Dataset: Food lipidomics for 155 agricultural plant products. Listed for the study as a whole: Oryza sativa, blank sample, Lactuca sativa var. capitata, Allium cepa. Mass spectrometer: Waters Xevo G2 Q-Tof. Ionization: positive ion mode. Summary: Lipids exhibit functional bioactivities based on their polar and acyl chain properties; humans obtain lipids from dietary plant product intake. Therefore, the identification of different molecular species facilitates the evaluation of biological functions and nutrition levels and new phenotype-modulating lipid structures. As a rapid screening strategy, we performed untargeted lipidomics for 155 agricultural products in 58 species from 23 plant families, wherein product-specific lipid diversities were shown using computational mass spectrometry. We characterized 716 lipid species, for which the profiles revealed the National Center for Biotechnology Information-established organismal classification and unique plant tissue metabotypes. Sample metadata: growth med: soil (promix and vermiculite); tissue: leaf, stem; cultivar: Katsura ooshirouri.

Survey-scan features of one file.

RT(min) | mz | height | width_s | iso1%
7.64 | 445.3793 | 9.3e2 | 9 | -
7.64 | 579.4208 | 5.2e2 | 14 | -
7.64 | 335.2740 | 4.6e2 | 6 | -
7.64 | 907.5227 | 4.2e2 | 31 | 77
7.64 | 392.2860 | 3.4e2 | 10 | -
7.64 | 125.1053 | 3.1e2 | 9 | -
7.67 | 203.1806 | 1.4e3 | 14 | -
7.67 | 784.7290 | 7.4e2 | 9 | -
7.67 | 625.4231 | 4.6e2 | 10 | -
7.67 | 759.5770 | 4.5e2 | 12 | -
7.67 | 699.5400 | 3.1e2 | 6 | -
7.67 | 718.5363 | 3.0e2 | 7 | -
7.70 | 756.5582 | 7.9e2 | 26 | -
7.70 | 710.4667 | 7.3e2 | 23 | -
7.70 | 812.5936 | 6.0e2 | 6 | -
7.70 | 890.0511 | 5.9e2 | 10 | 76
7.70 | 948.7961 | 5.3e2 | 11 | -
7.74 | 1010.8369 | 1.5e3 | 10 | -
7.74 | 908.7626 | 1.2e3 | 10 | -
7.74 | 1011.8538 | 6.9e2 | 7 | -
7.74 | 1025.8572 | 5.9e2 | 6 | -
7.74 | 895.5453 | 5.6e2 | 22 | -
7.81 | 671.4707 | 3.8e2 | 25 | -
7.83 | 707.6581 | 6.9e2 | 11 | -
7.83 | 782.6615 | 4.0e2 | 11 | -
7.83 | 279.1565 | 3.2e2 | 8 | -
7.85 | 893.5423 | 1.1e3 | 38 | -
7.85 | 690.4985 | 9.5e2 | 16 | -
7.85 | 747.5971 | 4.5e2 | 12 | -
7.85 | 142.1249 | 3.9e2 | 25 | -
7.85 | 1053.8672 | 3.8e2 | 9 | -
7.88 | 781.6697 | 1.2e3 | 6 | -
7.88 | 409.3793 | 8.8e2 | 14 | -
7.88 | 806.7149 | 8.7e2 | 9 | -
7.88 | 712.4888 | 8.5e2 | 31 | -
7.88 | 217.1092 | 4.6e2 | 12 | -
7.88 | 158.1510 | 4.0e2 | 17 | -
7.88 | 784.5599 | 3.5e2 | 24 | -
7.91 | 788.5936 | 6.1e2 | 12 | -
7.91 | 125.1102 | 5.6e2 | 24 | -
7.91 | 873.5680 | 4.5e2 | 12 | -
7.91 | 909.7853 | 4.4e2 | 10 | -
7.91 | 139.1238 | 4.4e2 | 22 | -
7.91 | 887.7999 | 3.9e2 | 9 | -
7.95 | 780.5821 | 7.9e2 | 9 | -
7.95 | 944.7834 | 6.3e2 | 14 | -
7.95 | 190.9594 | 6.2e2 | 10 | -
7.95 | 892.6955 | 5.3e2 | 9 | -
7.97 | 958.7975 | 8.5e2 | 10 | -
7.97 | 872.5835 | 7.2e2 | 9 | -
7.97 | 183.1472 | 6.1e2 | 13 | -
7.97 | 573.4820 | 3.4e2 | 10 | -
7.97 | 959.8193 | 3.3e2 | 10 | -
8.00 | 758.5742 | 7.5e2 | 11 | -
8.02 | 945.8231 | 6.4e2 | 6 | -
8.02 | 984.8192 | 5.2e2 | 8 | 76
8.02 | 792.5561 | 4.8e2 | 14 | -
8.02 | 171.1503 | 4.5e2 | 7 | -
8.02 | 896.5645 | 4.3e2 | 12 | -
8.02 | 1001.8221 | 3.6e2 | 9 | -
8.02 | 716.5331 | 3.6e2 | 6 | -
8.03 | 902.7269 | 1.2e3 | 12 | 32
8.03 | 1037.8625 | 8.8e2 | 4 | -
8.03 | 834.7520 | 7.2e2 | 6 | -
8.03 | 207.1550 | 6.9e2 | 5 | -
8.03 | 139.1194 | 3.6e2 | 6 | -
8.05 | 782.7241 | 1.2e3 | 6 | -
8.05 | 795.7440 | 5.4e2 | 6 | -
8.05 | 796.7303 | 4.3e2 | 3 | -
8.05 | 697.6191 | 4.0e2 | 6 | -
8.05 | 301.2202 | 3.2e2 | 5 | -
8.06 | 696.6241 | 1.2e3 | 5 | -
8.06 | 968.8157 | 6.0e2 | 6 | -
8.06 | 142.1231 | 3.9e2 | 4 | -
8.08 | 754.7234 | 1.1e3 | 6 | -
8.08 | 128.1084 | 7.4e2 | 21 | -
8.08 | 705.6450 | 5.4e2 | 6 | -
8.08 | 427.3704 | 5.0e2 | 3 | -
8.08 | 1026.8522 | 4.6e2 | 5 | -
8.08 | 392.2854 | 3.3e2 | 10 | -
8.08 | 894.8398 | 3.2e2 | 5 | -
8.09 | 941.6594 | 1.2e3 | 2 | 35
8.09 | 704.6297 | 1.1e3 | 5 | -
8.09 | 714.5010 | 4.9e2 | 11 | -
8.09 | 1129.3139 | 4.6e2 | 6 | -
8.09 | 970.8018 | 4.2e2 | 11 | -
8.09 | 898.5197 | 3.3e2 | 3 | -
8.10 | 183.1515 | 5.1e2 | 4 | -
8.10 | 1014.8321 | 4.7e2 | 6 | -
8.10 | 952.7657 | 4.0e2 | 9 | -
8.10 | 954.7939 | 3.8e2 | 5 | -
8.11 | 782.7112 | 1.3e3 | 6 | -
8.11 | 917.6910 | 1.0e3 | 5 | -
8.11 | 1129.3316 | 5.0e2 | 3 | -
8.11 | 897.6310 | 3.9e2 | 6 | -
8.11 | 757.5566 | 3.6e2 | 12 | -
8.12 | 910.7770 | 1.5e3 | 14 | -
8.12 | 1026.8639 | 7.0e2 | 3 | -
8.12 | 918.7063 | 6.8e2 | 5 | -
8.12 | 971.8087 | 5.9e2 | 4 | -
8.12 | 780.6573 | 4.4e2 | 6 | -
8.12 | 863.7743 | 7.7e2 | 2 | -
8.12 | 953.8028 | 7.3e2 | 3 | 64
8.12 | 822.7418 | 6.4e2 | 7 | -
8.12 | 1014.8622 | 3.9e2 | 6 | -
8.12 | 690.5239 | 3.7e2 | 10 | -
8.12 | 427.3764 | 3.1e2 | 3 | -
8.12 | 908.5278 | 3.0e2 | 4 | -
8.13 | 783.7153 | 6.6e2 | 4 | -
8.13 | 695.4671 | 6.6e2 | 9 | -
8.13 | 809.7413 | 6.3e2 | 13 | -
8.13 | 964.8257 | 6.1e2 | 7 | 84
8.13 | 849.7670 | 4.6e2 | 3 | -
8.13 | 1542.1860 | 4.5e2 | 2 | -
8.13 | 724.6898 | 4.1e2 | 3 | -
8.13 | 444.3765 | 3.2e2 | 3 | -
8.13 | 824.7682 | 3.0e2 | 6 | -
8.14 | 1027.8650 | 6.9e2 | 3 | -
8.14 | 279.1618 | 5.0e2 | 8 | -
8.14 | 782.5684 | 3.7e2 | 10 | -
8.14 | 998.8216 | 3.5e2 | 6 | -
8.15 | 1069.3415 | 6.4e2 | 5 | -
8.15 | 894.5424 | 5.8e2 | 11 | -
8.15 | 756.5510 | 5.6e2 | 13 | -
8.15 | 1068.3533 | 5.5e2 | 4 | -
8.15 | 809.7127 | 4.3e2 | 6 | -
8.15 | 689.4783 | 3.9e2 | 19 | -
8.15 | 838.7682 | 3.7e2 | 6 | -
8.17 | 409.3805 | 1.3e3 | 6 | -
8.17 | 410.3881 | 6.9e2 | 2 | -
8.17 | 907.5050 | 4.1e2 | 14 | -
8.17 | 1071.3545 | 3.9e2 | 6 | -
8.17 | 927.8176 | 3.8e2 | 4 | -
8.18 | 1022.8852 | 1.5e3 | 4 | 81
8.18 | 538.4478 | 7.9e2 | 9 | -
8.18 | 794.7179 | 5.7e2 | 4 | -
8.18 | 535.4325 | 4.3e2 | 14 | -
8.20 | 917.7638 | 7.8e2 | 11 | -
8.20 | 708.6512 | 6.7e2 | 8 | 52
8.20 | 934.8069 | 6.7e2 | 6 | 41
8.20 | 958.8426 | 4.9e2 | 6 | -
8.20 | 773.5231 | 4.1e2 | 6 | -
8.20 | 920.8110 | 3.3e2 | 4 | -
8.22 | 861.7674 | 1.4e3 | 9 | 33
8.22 | 867.6883 | 1.2e3 | 4 | 45
8.22 | 976.8505 | 1.1e3 | 5 | 54
8.22 | 967.8289 | 8.9e2 | 7 | -
8.22 | 890.0312 | 7.2e2 | 8 | -
8.22 | 853.7061 | 5.9e2 | 5 | -
8.22 | 690.4809 | 5.5e2 | 10 | -
8.22 | 948.8100 | 4.2e2 | 9 | -
8.22 | 155.1202 | 3.4e2 | 6 | -
8.24 | 169.1338 | 1.4e3 | 94 | -
8.24 | 690.4998 | 9.4e2 | 11 | -
8.24 | 128.1060 | 8.0e2 | 13 | -
8.24 | 966.8323 | 7.5e2 | 6 | -
8.24 | 850.7790 | 6.4e2 | 7 | -
8.24 | 918.8219 | 5.1e2 | 8 | -
8.24 | 716.5182 | 3.3e2 | 10 | -
8.26 | 946.8053 | 8.1e2 | 7 | -
8.26 | 710.4707 | 6.3e2 | 6 | -
8.26 | 824.7518 | 5.8e2 | 10 | 49
8.26 | 974.8358 | 5.3e2 | 8 | -
8.26 | 874.6241 | 5.3e2 | 9 | -
8.28 | 1002.8642 | 1.4e3 | 7 | 60
8.28 | 928.8027 | 1.2e3 | 14 | 80
8.28 | 893.6951 | 1.0e3 | 8 | -
8.28 | 125.1075 | 5.9e2 | 17 | -
8.28 | 957.8324 | 3.6e2 | 5 | -
8.28 | 931.8239 | 3.3e2 | 8 | -
8.28 | 952.8373 | 3.2e2 | 12 | -
8.30 | 872.5732 | 1.1e3 | 12 | -
8.32 | 834.7418 | 1.5e3 | 8 | -
8.32 | 968.8292 | 6.3e2 | 7 | -
8.32 | 758.5564 | 5.8e2 | 6 | -
8.32 | 1029.8991 | 4.0e2 | 11 | -
8.32 | 710.4812 | 3.9e2 | 4 | -
8.32 | 766.6386 | 3.5e2 | 13 | -
8.34 | 1016.8729 | 6.2e2 | 6 | -
8.34 | 895.5356 | 3.7e2 | 10 | -
8.34 | 837.7674 | 3.1e2 | 8 | -
8.35 | 942.8292 | 1.3e3 | 17 | -
8.35 | 756.5383 | 7.4e2 | 10 | 32
8.35 | 155.1167 | 4.2e2 | 20 | -
8.35 | 199.1766 | 3.1e2 | 5 | -
8.37 | 838.7682 | 5.3e2 | 11 | -
8.38 | 1028.8778 | 8.1e2 | 7 | -
8.38 | 955.8092 | 7.9e2 | 6 | -
8.38 | 920.7278 | 5.5e2 | 10 | -
8.38 | 655.5994 | 5.1e2 | 4 | -
8.38 | 207.1574 | 4.8e2 | 5 | -
8.38 | 700.6648 | 4.2e2 | 5 | -
8.39 | 871.5652 | 1.4e3 | 23 | -
8.39 | 912.7977 | 1.3e3 | 6 | -
8.39 | 714.6772 | 8.8e2 | 6 | -
8.39 | 992.8446 | 7.2e2 | 8 | 82
8.39 | 114.0918 | 6.9e2 | 18 | -
8.39 | 792.5522 | 5.1e2 | 4 | -
8.39 | 907.5241 | 3.6e2 | 6 | -
8.39 | 706.6233 | 3.5e2 | 6 | -
